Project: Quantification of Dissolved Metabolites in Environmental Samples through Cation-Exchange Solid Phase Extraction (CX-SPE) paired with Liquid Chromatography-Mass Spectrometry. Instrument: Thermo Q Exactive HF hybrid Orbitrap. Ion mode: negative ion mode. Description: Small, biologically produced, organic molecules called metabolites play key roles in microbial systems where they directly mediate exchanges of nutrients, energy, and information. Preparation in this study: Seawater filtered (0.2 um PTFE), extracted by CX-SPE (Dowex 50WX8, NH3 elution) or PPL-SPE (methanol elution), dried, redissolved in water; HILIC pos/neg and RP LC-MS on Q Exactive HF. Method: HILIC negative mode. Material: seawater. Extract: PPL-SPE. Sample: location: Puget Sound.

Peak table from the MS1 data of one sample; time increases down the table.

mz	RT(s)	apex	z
61.017	226	2.0e5	-
97.028	226	7.9e4	-
211.025	226	5.0e4	-
367.141	226	4.5e4	-
257.067	226	4.3e4	-
111.974	226	4.0e4	-
168.999	226	3.8e4	-
337.094	226	3.6e4	-
79.956	227	2.1e5	-
95.951	227	1.8e5	-
167.053	227	1.2e5	-
61.018	227	9.2e4	-
351.109	227	4.3e4	-
327.145	227	3.6e4	-
139.003	228	1.1e5	-
197.068	228	5.8e4	-
237.077	228	4.3e4	-
197.045	228	3.9e4	-
211.098	229	4.0e4	-
168.066	229	3.9e4	-
337.105	229	3.8e4	-
162.067	230	2.3e5	-
172.062	230	2.2e5	-
177.078	230	2.0e5	-
198.078	230	1.8e5	-
89.013	230	1.6e5	-
133.040	230	1.5e5	-
200.094	230	1.3e5	-
149.046	230	1.3e5	-
119.061	230	1.2e5	-
156.056	230	1.0e5	-
133.059	230	9.2e4	-
174.067	230	8.6e4	-
148.062	230	8.6e4	-
203.093	230	8.1e4	-
158.046	230	7.8e4	-
230.105	230	7.4e4	-
135.030	230	6.9e4	-
147.031	230	6.1e4	-
146.046	230	5.4e4	-
201.089	230	5.4e4	-
217.108	230	4.6e4	-
295.083	230	4.5e4	-
253.084	230	4.5e4	-
339.146	230	4.4e4	-
193.050	230	4.2e4	-
293.104	230	3.8e4	-
263.105	230	3.8e4	-
167.071	230	3.8e4	-
222.078	230	3.6e4	-
198.004	231	1.7e5	-
195.030	231	8.0e4	-
108.044	231	6.3e4	-
94.962	231	4.5e4	-
152.035	231	4.3e4	-
251.093	231	4.1e4	-
227.501	231	4.0e4	-
194.076	232	1.1e5	-
227.129	232	5.7e4	-
82.953	232	5.4e4	-
100.960	232	4.5e4	-
131.043	232	4.4e4	-
299.078	232	3.9e4	-
132.020	232	3.8e4	-
61.009	233	4.5e4	-
129.018	233	4.4e4	-
201.113	233	4.2e4	-
315.110	233	4.0e4	-
140.985	233	3.8e4	-
204.089	234	8.2e4	-
115.029	234	7.8e4	-
309.110	234	4.2e4	-
99.044	235	1.8e5	-
84.019	235	5.8e4	-
183.004	235	3.9e4	-
134.059	235	5.9e4	-
182.046	235	4.8e4	-
94.004	235	4.2e4	-
198.954	236	4.3e4	-
211.098	236	3.7e4	-
93.017	237	5.3e4	-
122.024	237	3.7e4	-
420.171	237	3.6e4	-
107.024	238	2.1e5	-
202.073	238	1.3e5	-
161.083	238	1.3e5	-
152.046	238	1.1e5	-
119.024	238	1.0e5	-
191.057	238	8.2e4	-
79.029	238	6.3e4	-
176.057	238	5.7e4	-
193.073	238	4.8e4	-
124.039	238	4.6e4	-
125.071	238	4.6e4	-
164.065	238	4.1e4	-
233.103	238	3.8e4	-
178.073	238	3.6e4	-
108.019	239	2.0e5	-
69.008	239	1.4e5	-
162.078	239	1.3e5	-
203.056	239	1.0e5	-
123.067	239	9.3e4	-
165.078	239	9.2e4	-
140.046	239	7.8e4	-
61.998	239	7.1e4	-
131.070	239	7.1e4	-
137.046	239	7.1e4	-
191.094	239	6.7e4	-
146.055	239	6.5e4	-
138.030	239	6.4e4	-
232.084	239	6.1e4	-
96.019	239	4.6e4	-
147.056	239	4.2e4	-
139.014	239	4.0e4	-
343.104	239	3.9e4	-
180.078	239	3.8e4	-
218.068	239	3.8e4	-
269.067	239	3.7e4	-
61.017	240	2.4e5	-
168.030	240	9.1e4	-
61.010	240	5.4e4	-
176.094	240	3.7e4	-
157.012	241	3.7e4	-
96.044	242	3.9e4	-
115.050	242	3.7e4	-
326.115	242	3.7e4	-
164.082	243	7.3e4	-
158.072	243	7.1e4	-
61.004	243	5.6e4	-
227.105	243	5.1e4	-
88.039	243	4.4e4	-
474.287	243	3.9e4	-
181.062	243	3.7e4	-
159.030	243	3.7e4	-
155.018	243	3.6e4	-
90.009	244	2.1e5	-
144.056	244	1.8e5	-
210.059	244	1.5e5	-
160.051	244	1.1e5	-
61.027	244	6.9e4	-
108.039	244	6.8e4	-
188.094	244	6.6e4	-
200.173	244	6.6e4	-
237.089	244	6.3e4	-
227.496	244	6.0e4	-
226.073	244	4.6e4	-
257.240	244	4.6e4	-
240.089	244	4.5e4	-
209.082	244	4.3e4	-
267.100	244	4.2e4	-
212.134	247	4.8e4	-
170.082	247	4.6e4	-
82.960	247	3.8e4	-
313.094	248	4.3e4	-
166.014	248	4.1e4	-
313.130	248	3.8e4	-
155.071	249	4.3e4	-
148.112	249	3.8e4	-
61.017	250	1.7e5	-
218.104	250	5.5e4	-
61.002	251	1.2e5	-
146.055	251	6.6e4	-
187.073	251	4.8e4	-
211.912	251	4.5e4	-
61.027	251	6.2e4	-
212.874	251	5.0e4	-
288.910	251	4.7e4	-
312.173	251	4.3e4	-
228.070	251	4.1e4	-
339.201	252	1.2e5	-
212.019	252	6.6e4	-
94.962	252	5.0e4	-
471.944	252	4.6e4	-
260.130	252	4.4e4	-
145.983	252	4.2e4	-
154.050	252	4.1e4	-
117.055	252	3.9e4	-
140.985	252	3.7e4	-
326.188	253	5.3e4	-
152.035	253	3.9e4	-
212.132	254	6.0e4	-
211.098	254	4.7e4	-
245.067	254	4.0e4	-
257.104	255	4.0e4	-
228.205	255	4.0e4	-
99.008	256	5.1e4	-
123.044	256	4.6e4	-
153.030	256	4.4e4	-
125.899	256	4.2e4	-
180.077	256	3.7e4	-
188.057	257	6.5e4	-
155.946	257	5.6e4	-
420.171	257	5.4e4	-
240.089	257	4.5e4	-
248.080	257	4.1e4	-
61.027	258	5.8e4	-
252.100	258	3.9e4	-
219.088	259	5.3e4	-
170.046	259	3.7e4	-
161.046	261	1.2e5	-
